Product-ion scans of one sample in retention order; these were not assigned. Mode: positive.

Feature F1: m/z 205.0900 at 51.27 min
strong (>30%): 163.9709 127.0699

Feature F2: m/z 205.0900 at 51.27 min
strong (>30%): 149.0589 164.0679
medium (5-30%): 144.0956
weak (<5%): 163.2041

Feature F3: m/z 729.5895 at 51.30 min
strong (>30%): 184.1429
medium (5-30%): 185.1371 712.7904 711.7937

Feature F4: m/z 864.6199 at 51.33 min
strong (>30%): 679.8185 733.8569
medium (5-30%): 806.8340 846.8800 732.8945 804.6970
weak (<5%): 834.6813 560.7124 723.9604 805.7759 780.7657 241.2612 531.3107

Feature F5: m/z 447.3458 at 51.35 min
strong (>30%): 289.1697 141.1405 307.2510
medium (5-30%): 429.4819 149.0517
weak (<5%): 431.2129 165.2151 167.0874

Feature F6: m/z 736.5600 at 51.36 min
strong (>30%): 184.0733 186.0776 185.0769
medium (5-30%): 187.0811
weak (<5%): 124.9999 188.0822

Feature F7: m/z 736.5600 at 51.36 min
strong (>30%): 184.1089 185.0942 186.1015
medium (5-30%): 187.1398
weak (<5%): 188.1976

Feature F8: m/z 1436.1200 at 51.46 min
strong (>30%): 915.7977 732.7021 703.6890 916.7749 733.6917
medium (5-30%): 704.7092 746.7107 915.1600
weak (<5%): 747.7809 706.7664 717.7600 889.7762 729.7757 886.8276

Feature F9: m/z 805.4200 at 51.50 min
strong (>30%): 746.6962 184.0619
medium (5-30%): 748.5718 787.9271 622.5590 796.6385 185.1053 711.6654 623.2942 754.6597
weak (<5%): 679.8003 600.7892 755.8225 442.3931

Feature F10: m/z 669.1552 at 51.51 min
strong (>30%): 652.2836 544.9199 545.9119 605.6893 651.1216
medium (5-30%): 493.5151 295.2505 595.5223 581.9384 442.7025 624.7781 587.6702 597.5735 609.3879

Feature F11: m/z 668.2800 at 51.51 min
strong (>30%): 543.6229 608.6027 553.8147 582.5695 281.3323
medium (5-30%): 651.7469 383.3780 526.6961 498.7321 185.1007 179.2178 141.1219 184.1728 463.3632

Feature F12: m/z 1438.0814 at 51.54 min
strong (>30%): 732.6917 706.6888
medium (5-30%): 746.7042 915.7849 720.6997 705.9466 733.7090 916.8135 1379.2002 889.8506
weak (<5%): 917.7804 704.8243

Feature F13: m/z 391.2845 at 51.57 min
strong (>30%): 279.2064 149.0316 113.1535
medium (5-30%): 167.0604 261.2586
weak (<5%): 277.9409

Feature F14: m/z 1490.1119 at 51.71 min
strong (>30%): 732.6743 758.6998
medium (5-30%): 757.7088 756.6628 746.7770 772.7036 733.6956 941.7412 915.7664 1431.1844
weak (<5%): 755.7037 783.6946 747.7576 734.7167

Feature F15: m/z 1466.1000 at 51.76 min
strong (>30%): 733.7234 732.7727
medium (5-30%): 734.7063 747.7341 746.7417 916.7927
weak (<5%): 915.7985 1406.2878 748.8278

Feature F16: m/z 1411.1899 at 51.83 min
strong (>30%): 705.7515 706.7166 888.8599 889.7944
medium (5-30%): 888.2568
weak (<5%): 719.7402 707.4760 720.7907

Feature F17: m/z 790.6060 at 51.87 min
strong (>30%): 649.6216 732.6322
medium (5-30%): 184.0615 605.7130
weak (<5%): 610.6635 526.5050

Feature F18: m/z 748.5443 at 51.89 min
strong (>30%): 689.6442 184.1075 730.7047
medium (5-30%): 563.6698 607.6456 565.6470 688.7097 364.3558 363.3527 198.1212 386.3950
weak (<5%): 564.6801 731.7831 496.5288

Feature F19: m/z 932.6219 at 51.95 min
strong (>30%): 746.6359
medium (5-30%): 364.3118 383.4485 747.6403 872.7079 914.6013 605.6810 873.9270
weak (<5%): 915.8610 728.6554 599.7378 749.6475 607.5989 504.4958

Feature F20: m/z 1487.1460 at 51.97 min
strong (>30%): 965.8097 782.7269 705.7707
medium (5-30%): 796.7860 966.8002 754.8065 783.6615
weak (<5%): 704.9913 719.8986 755.7312 885.8517 967.8567

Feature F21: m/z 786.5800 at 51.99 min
strong (>30%): 184.0733 186.0775 185.0769
medium (5-30%): 187.0811
weak (<5%): 124.9998

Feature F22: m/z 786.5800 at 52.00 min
strong (>30%): 184.1246 185.1152 186.1138
medium (5-30%): 187.0634
weak (<5%): 188.0171

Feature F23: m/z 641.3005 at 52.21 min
strong (>30%): 624.3242 267.2951
medium (5-30%): 340.0963
weak (<5%): 622.7983

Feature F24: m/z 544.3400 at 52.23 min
strong (>30%): 526.4085 184.0561
medium (5-30%): 488.4815 184.8545
weak (<5%): 527.4616

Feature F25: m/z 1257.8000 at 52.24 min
strong (>30%): 966.8147 1199.1447 1198.0511 758.6482 1240.0834 1214.0538 1001.8376 947.9659 762.9664
medium (5-30%): 496.3791 888.7001 732.7003 890.8232 761.7573

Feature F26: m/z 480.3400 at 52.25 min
strong (>30%): 184.1417
medium (5-30%): 462.5416 463.5032 421.4206 420.5103 185.0362 452.6906 242.1999
weak (<5%): 140.1839 444.6748 124.9895

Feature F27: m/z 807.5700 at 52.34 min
strong (>30%): 789.7350 184.1561 651.6270 552.4496 773.7872
medium (5-30%): 185.1898 748.8065 777.9978 677.7731 693.6705 650.8232 623.5341 764.5260 544.3387

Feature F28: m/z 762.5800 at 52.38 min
strong (>30%): 184.0734 186.0777 185.0770
medium (5-30%): 187.0811 125.0000
weak (<5%): 127.0042

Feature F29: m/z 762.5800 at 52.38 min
strong (>30%): 184.0771 185.0620 186.0707
medium (5-30%): 187.0907
weak (<5%): 188.0583

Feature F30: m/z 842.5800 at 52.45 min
strong (>30%): 657.7188
medium (5-30%): 656.8142 655.7343 701.7283
weak (<5%): 658.4161

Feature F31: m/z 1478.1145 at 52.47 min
strong (>30%): 758.7131 720.7208
medium (5-30%): 772.7341 734.7494 941.8596 759.6940 942.7856 943.8684 1419.4028
weak (<5%): 760.6736 903.8806 718.7953 719.9722 843.8158

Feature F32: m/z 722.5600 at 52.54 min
strong (>30%): 184.0733
medium (5-30%): 185.0769 186.0776
weak (<5%): 124.9999

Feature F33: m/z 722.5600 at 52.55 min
strong (>30%): 184.0709
medium (5-30%): 185.0612 362.2945 186.0417 598.5781
weak (<5%): 361.3345 597.6053 704.6357

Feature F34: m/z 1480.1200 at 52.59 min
strong (>30%): 759.7070 721.7330 758.7329 720.7240
medium (5-30%): 760.7056 773.7463 722.7393 735.7256 772.7912 734.6990 1420.3087 942.8202 904.8065 941.7893

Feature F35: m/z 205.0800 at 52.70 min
strong (>30%): 163.9681 163.1115 187.1117 149.1319 184.0728 187.0766 135.1160
medium (5-30%): 159.1162 163.0768 117.0044 194.9503 102.9723

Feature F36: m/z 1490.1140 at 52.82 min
strong (>30%): 758.6938 732.6621
medium (5-30%): 772.6732 746.6752 941.6926 915.7045
weak (<5%): 1431.2357 759.5922 733.3971

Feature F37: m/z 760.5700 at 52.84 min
strong (>30%): 184.0659
medium (5-30%): 185.0735 186.0346

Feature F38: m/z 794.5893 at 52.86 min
strong (>30%): 653.6642 651.6512 184.0908
medium (5-30%): 652.6555 609.6974 607.7198 185.1117 608.8099 696.9174 650.8025
weak (<5%): 776.6877 606.8148 735.6284 654.7081

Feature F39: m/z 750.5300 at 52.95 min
strong (>30%): 389.3295 388.3508 390.3024 732.6339
medium (5-30%): 362.3253 361.3498 363.3556
weak (<5%): 609.6154 184.0731

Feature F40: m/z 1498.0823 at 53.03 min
strong (>30%): 758.7144 808.6948 690.6190
medium (5-30%): 704.7160 822.8954 992.0098
weak (<5%): 741.0696 732.7247 749.7157 759.7843 806.6855 873.4241 750.6752 388.1561

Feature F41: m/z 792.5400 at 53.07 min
strong (>30%): 651.6680
medium (5-30%): 607.6907 650.7321 184.0952 649.6787
weak (<5%): 606.6864 605.6525

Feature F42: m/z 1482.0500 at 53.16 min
strong (>30%): 741.6971 600.6521 740.7119 599.6340 742.7313 759.7527 760.7460 722.7102 721.7292 601.6384
medium (5-30%): 761.7714 720.7256 723.6758 758.8064

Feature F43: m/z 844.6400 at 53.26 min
strong (>30%): 184.0732
medium (5-30%): 185.0771 246.0890 125.0000
weak (<5%): 186.0775 261.0995 104.1075 505.2836

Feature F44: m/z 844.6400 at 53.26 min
strong (>30%): 659.7332 657.7679 826.7830 184.0663
medium (5-30%): 658.7839 786.7809 759.7351 785.8197 784.7719 246.2206 661.6561 675.7496 185.0168 237.2587

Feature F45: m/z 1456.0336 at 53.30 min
strong (>30%): 740.6247 575.6300 599.6355 716.6140
medium (5-30%): 313.2835

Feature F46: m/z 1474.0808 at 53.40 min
strong (>30%): 784.7151 690.6807 785.8196 758.6934 759.7909 691.7500
medium (5-30%): 704.7128 798.8490 716.7400 692.7273 799.8499 782.7664 1415.3048 742.8722

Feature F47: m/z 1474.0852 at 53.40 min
strong (>30%): 758.7166 784.7513 690.6318
medium (5-30%): 798.7643 967.6458 1415.1809 782.7070 716.7858 704.7256
weak (<5%): 873.7672 783.7811 692.7227 742.7858 759.5206

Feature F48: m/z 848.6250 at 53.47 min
strong (>30%): 184.0732 830.5878 665.4349 219.0529
medium (5-30%): 237.0622 246.0887 198.0891 221.0679 185.0766 605.5393 220.0539 429.7271
weak (<5%): 357.9387 407.8989

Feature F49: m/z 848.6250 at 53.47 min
strong (>30%): 830.8043
medium (5-30%): 790.7585 665.6226 789.7657 608.5349 831.9583 607.5338 566.4229 605.7136
weak (<5%): 564.4231 788.7086 663.7773 651.8508 565.7960

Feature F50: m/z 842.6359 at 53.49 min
strong (>30%): 657.6832
medium (5-30%): 701.6501 656.7007 655.7438 784.7024
weak (<5%): 783.7661 184.1363

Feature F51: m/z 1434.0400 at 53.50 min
strong (>30%): 576.6552 717.6378 575.6566 716.6721 718.7198 577.6031
weak (<5%): 715.3176 578.5831

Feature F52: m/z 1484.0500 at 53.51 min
strong (>30%): 767.7347 626.7129 768.7086 766.7034 625.6919 576.6407 627.6747 717.6750 575.6932 716.5842
medium (5-30%): 577.6533 718.6766 693.7894 692.8378

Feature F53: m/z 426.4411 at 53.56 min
strong (>30%): 409.4332 408.4594
medium (5-30%): 155.1588 353.0241 286.3158 262.1328 404.4436
weak (<5%): 295.3396 390.9378 367.4412 337.2032 338.8086 391.7880 227.2820

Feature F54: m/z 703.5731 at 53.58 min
strong (>30%): 184.1404
medium (5-30%): 185.0893 686.7675
weak (<5%): 685.7134

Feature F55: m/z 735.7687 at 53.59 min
strong (>30%): 184.0734
medium (5-30%): 185.0770 186.0776 387.2891 368.3889 369.3942 361.2725 625.4937
weak (<5%): 187.0803 575.4852 145.8399 389.0283 720.3217 104.1077

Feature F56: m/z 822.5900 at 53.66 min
strong (>30%): 184.1165 763.6510
medium (5-30%): 185.1181 186.0987 625.7746
weak (<5%): 804.8066 637.7650 639.7297 681.6559 198.2298

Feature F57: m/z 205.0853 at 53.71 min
strong (>30%): 163.9679 141.1602 148.9684 205.0876 196.1304 94.0596 102.9590 137.1214

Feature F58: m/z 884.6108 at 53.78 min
strong (>30%): 184.0526
medium (5-30%): 866.6646 830.6858 824.5864
weak (<5%): 598.5592 611.6775 825.6436 502.4666 628.5906 526.3749 848.7521 699.7937 627.7202

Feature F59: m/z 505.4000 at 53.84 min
strong (>30%): 487.5237
medium (5-30%): 355.2603 221.1150 184.1770 449.4680 447.4945 488.4403 283.1349 446.4555 445.3833 253.1886
weak (<5%): 389.4291 403.3982 401.7892

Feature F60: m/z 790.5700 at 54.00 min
strong (>30%): 605.6823
medium (5-30%): 649.6307 184.0750
weak (<5%): 606.2892 550.4657

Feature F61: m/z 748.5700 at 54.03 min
strong (>30%): 184.0731
medium (5-30%): 185.0767 186.0773 385.2733
weak (<5%): 748.5765

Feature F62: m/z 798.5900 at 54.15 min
strong (>30%): 184.1017
medium (5-30%): 185.1193 186.1362
weak (<5%): 780.8508 739.6680

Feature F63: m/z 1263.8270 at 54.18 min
strong (>30%): 956.8809 956.0251
medium (5-30%): 632.7823 631.7843 793.9219 954.9865 794.8732 630.6627 613.7848 614.7151 612.8991 784.7698 792.9218
weak (<5%): 470.3882

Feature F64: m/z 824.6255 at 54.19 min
strong (>30%): 184.0789
medium (5-30%): 185.0766 765.6572 806.8571 639.7634 436.3967 766.7573 186.1196 198.1164 748.6229
weak (<5%): 212.0618 440.3153 781.7623 683.7545

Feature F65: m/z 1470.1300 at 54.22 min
strong (>30%): 735.6746 734.7618
medium (5-30%): 736.6392 749.7408 748.7257 918.7698 917.7594
weak (<5%): 1410.2487 750.7266 1411.2588

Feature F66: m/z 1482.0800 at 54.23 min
strong (>30%): 734.7109 747.6750 735.6984 746.6606 748.6589
medium (5-30%): 749.6914 736.7374 760.8434 761.6805 766.8240 716.6888 918.7257 1422.3906 917.8289

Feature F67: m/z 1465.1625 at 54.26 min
strong (>30%): 917.7502 734.7300 731.7682
medium (5-30%): 748.8214
weak (<5%): 745.7827 732.8248 918.4974

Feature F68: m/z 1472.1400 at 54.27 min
strong (>30%): 184.0734
medium (5-30%): 185.0770 186.0777
weak (<5%): 125.0000 736.5756 735.5715

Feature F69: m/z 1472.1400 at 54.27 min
strong (>30%): 736.7256 735.8050 737.6898 734.8553
medium (5-30%): 750.7251 749.7235 751.7389 919.7695 1412.2563 748.7266 738.6829
weak (<5%): 920.7717 918.8171

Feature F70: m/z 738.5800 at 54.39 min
strong (>30%): 184.0732 186.0776 185.0768
medium (5-30%): 187.0809
weak (<5%): 124.9998 188.0822

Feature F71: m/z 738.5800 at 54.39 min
strong (>30%): 184.0582 186.0568 185.0623
medium (5-30%): 187.0521
weak (<5%): 188.1317

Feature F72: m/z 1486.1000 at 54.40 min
strong (>30%): 750.8246 751.8439 735.7220 734.7751 768.7474 737.8558 718.7771 749.7443
medium (5-30%): 736.7068 752.7172 766.1348 1119.3590 769.7347 950.0249

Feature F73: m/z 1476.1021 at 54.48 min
strong (>30%): 734.6752 742.7300
medium (5-30%): 756.7128 748.6924 925.7155 917.8552
weak (<5%): 1417.3446 742.1078 739.6467 735.6493 738.7639 736.7624 737.7124 927.9062

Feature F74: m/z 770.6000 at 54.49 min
strong (>30%): 184.0918 727.6268
medium (5-30%): 185.1034 186.0433 629.7490 647.6154
weak (<5%): 505.3424 386.3660

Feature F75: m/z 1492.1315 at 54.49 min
strong (>30%): 758.7489 734.7539 757.7815 756.7604
medium (5-30%): 748.8035 772.7882 941.9025 917.7991 697.6425 698.6942 749.8020 1433.2969
weak (<5%): 573.6093 574.6564

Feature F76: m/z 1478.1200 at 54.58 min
strong (>30%): 744.7615 734.7367
medium (5-30%): 743.7583 735.7347 742.7501 748.7909 758.7694 917.8090 749.7990 1419.3589 736.6857
weak (<5%): 757.7537 927.8878 756.8734

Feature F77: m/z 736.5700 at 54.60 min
strong (>30%): 184.0733
medium (5-30%): 185.0769 186.0776
weak (<5%): 124.9999

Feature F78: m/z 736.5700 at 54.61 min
strong (>30%): 184.1379
medium (5-30%): 185.1391 186.1346

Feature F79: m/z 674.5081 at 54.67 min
strong (>30%): 364.3390
medium (5-30%): 311.3174 656.6589
weak (<5%): 390.3881

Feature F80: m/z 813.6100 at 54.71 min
strong (>30%): 184.0733 185.0769
medium (5-30%): 186.0776
weak (<5%): 125.0000 187.0809

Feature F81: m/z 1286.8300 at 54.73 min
strong (>30%): 734.7723 735.6565
medium (5-30%): 1269.8672 916.8746 553.7725 1126.6415 1227.1519 1164.1549 1242.9882 733.1125 1228.0734 676.4681 552.9132 791.9114

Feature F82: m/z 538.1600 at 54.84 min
strong (>30%): 301.0589 149.0448 417.0351 299.0616 283.0483 281.0512 300.0618
medium (5-30%): 282.0518 346.9738 151.0415 167.0552 361.0262 343.0154 416.0367

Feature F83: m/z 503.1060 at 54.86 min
strong (>30%): 149.0449 299.0620 344.9763 281.0511
medium (5-30%): 167.0553 221.0841 326.9658 359.0280 147.0658 239.0951
weak (<5%): 341.0187 283.0297 415.0388 324.9894

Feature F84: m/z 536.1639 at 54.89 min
strong (>30%): 299.0619 281.0513 149.0449 415.0370
medium (5-30%): 344.9765 359.0286 167.0555 221.0842 223.0635 341.0183 239.0947 326.9657
weak (<5%): 225.0429 147.0658

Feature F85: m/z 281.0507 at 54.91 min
strong (>30%): 207.1325 150.0290 205.2397
medium (5-30%): 151.0587 203.1974 177.1713 161.2102 239.1552

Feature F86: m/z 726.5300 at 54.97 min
strong (>30%): 365.3116 364.3376 366.3107 708.6383
medium (5-30%): 362.3398 363.3362 361.3319
weak (<5%): 707.6991

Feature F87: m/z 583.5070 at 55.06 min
strong (>30%): 279.3312 565.6380
medium (5-30%): 269.2597 285.2897 509.6073 547.5707 267.2801 135.0644
weak (<5%): 261.3058 493.6741 201.2253 527.5255 281.1690 131.1419

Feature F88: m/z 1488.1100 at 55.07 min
strong (>30%): 744.8165
medium (5-30%): 762.8054 761.7572 763.8063 623.6944 758.7289 784.4080 968.7498 760.7393 778.7069 782.6825 794.8167 1241.0625 1160.6884

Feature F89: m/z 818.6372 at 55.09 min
strong (>30%): 677.7344 184.1306
medium (5-30%): 760.7767 758.7668 800.7721 759.7845 633.7429
weak (<5%): 678.6350

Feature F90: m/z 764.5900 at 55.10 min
strong (>30%): 184.0733 186.0776 185.0769
medium (5-30%): 187.0811
weak (<5%): 124.9999

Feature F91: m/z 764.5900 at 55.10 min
strong (>30%): 184.0860 185.0867 186.0626
medium (5-30%): 187.0535 623.5863
weak (<5%): 721.7080 188.1691

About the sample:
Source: Mus musculus; MERS coronavirus
Instrument: LTQ Orbitrap Velos
Material: lung
Treatment: icMERS-CoV MA1 infection, 5x10^6 pfu
Time: day 7
Dose: 5x10^6 pfu
Method: lipidomics LC-MS/MS positive mode, LTQ Orbitrap Velos, HSS T3
Strain: C57BL/6J-hDPP4
Title: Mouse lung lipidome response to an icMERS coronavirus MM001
